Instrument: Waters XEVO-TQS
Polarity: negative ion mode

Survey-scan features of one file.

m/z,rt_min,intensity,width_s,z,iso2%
225.005,6.83,8.0e6,61,-,-
224.941,6.83,7.4e6,31,-,-
247.673,6.83,7.4e6,49,-,-
248.121,6.83,7.2e6,49,-,-
180.499,6.83,6.0e6,61,-,-
247.737,6.83,5.9e6,59,-,-
226.542,6.83,5.0e6,80,-,-
247.993,6.83,5.0e6,39,-,-
247.929,6.87,6.3e6,53,-,-
248.057,6.87,5.6e6,22,-,-
297.812,6.87,3.8e6,16,-,-
247.353,6.87,3.5e6,22,-,-
180.755,6.90,9.2e6,45,-,-
224.620,6.90,8.5e6,61,-,-
178.386,6.90,7.6e6,53,-,-
134.262,6.90,7.5e6,20,-,-
180.435,6.90,6.9e6,45,-,-
224.684,6.90,6.7e6,29,-,-
156.356,6.90,6.1e6,33,-,-
226.862,6.90,5.9e6,29,-,-
178.321,6.90,5.1e6,22,-,-
227.118,6.90,5.0e6,27,-,-
158.341,6.90,4.8e6,18,-,-
180.627,6.93,8.5e6,47,-,-
224.877,6.93,6.6e6,63,-,-
226.477,6.93,4.8e6,27,-,-
179.282,6.97,8.4e6,55,-,-
226.990,6.97,6.2e6,29,-,-
249.978,7.00,1.2e7,10,-,-
250.171,7.00,1.2e7,8,-,-
353.007,7.00,1.2e7,14,-,-
250.107,7.00,1.1e7,10,-,-
250.043,7.00,1.1e7,6,-,-
181.075,7.00,1.0e7,45,-,-
249.850,7.00,1.0e7,8,-,-
352.879,7.00,1.0e7,20,-,-
249.722,7.00,9.5e6,14,-,-
353.263,7.00,9.1e6,14,-,-
353.199,7.00,8.6e6,20,-,-
352.815,7.00,8.6e6,14,-,-
181.203,7.00,7.1e6,27,-,-
353.391,7.00,6.6e6,24,-,-
227.054,7.00,5.3e6,41,-,-
276.809,7.00,5.0e6,33,-,-
322.784,7.00,4.5e6,12,-,-
249.594,7.00,3.8e6,10,-,-
327.458,7.00,3.5e6,8,-,-
147.326,7.04,6.1e6,18,-,-
247.417,7.04,4.9e6,27,-,-
227.182,7.04,4.3e6,24,-,-
212.966,7.04,4.1e6,29,-,-
224.813,7.07,8.5e6,65,-,-
181.139,7.07,7.7e6,63,-,-
137.272,7.07,7.5e6,57,-,-
133.365,7.07,6.6e6,43,-,-
132.277,7.07,6.3e6,51,-,-
226.926,7.07,6.0e6,27,-,-
324.257,7.07,5.9e6,18,-,-
297.748,7.07,5.0e6,31,-,-
324.385,7.10,6.5e6,18,-,-
180.371,7.10,4.6e6,29,-,-
276.617,7.14,3.8e6,18,-,-
160.262,7.17,1.2e7,43,-,-
231.280,7.17,1.0e7,80,-,-
161.415,7.17,8.9e6,31,-,-
332.389,7.17,8.2e6,55,-,-
332.709,7.17,7.0e6,41,-,-
332.325,7.17,6.9e6,43,-,-
330.468,7.17,6.6e6,24,-,-
334.694,7.17,5.8e6,51,-,-
333.029,7.17,5.3e6,22,-,-
278.410,7.17,4.7e6,29,-,-
334.950,7.17,4.6e6,22,-,-
259.584,7.21,1.4e7,49,-,-
161.992,7.21,1.4e7,24,-,-
259.456,7.21,1.3e7,45,-,-
161.799,7.21,1.3e7,29,-,-
162.184,7.21,1.1e7,31,-,-
261.185,7.21,9.3e6,33,-,-
259.328,7.21,9.3e6,43,-,-
261.249,7.21,7.8e6,33,-,-
261.889,7.21,7.6e6,20,-,-
261.633,7.21,7.2e6,20,-,-
261.120,7.21,7.1e6,37,-,-
330.916,7.21,7.0e6,39,-,-
332.837,7.21,7.0e6,20,-,-
186.967,7.21,6.8e6,24,-,-
161.351,7.21,6.8e6,20,-,-
334.566,7.21,5.6e6,12,-,-
330.276,7.21,5.6e6,41,-,-
263.234,7.21,5.3e6,39,-,-
276.681,7.21,5.3e6,31,-,-
159.494,7.24,1.4e7,45,-,-
162.056,7.24,1.2e7,35,-,-
161.671,7.24,1.2e7,29,-,-
161.479,7.24,1.1e7,33,-,-
260.928,7.24,8.2e6,45,-,-
261.056,7.24,6.8e6,41,-,-
261.441,7.24,6.6e6,29,-,-
261.953,7.24,6.6e6,12,-,-
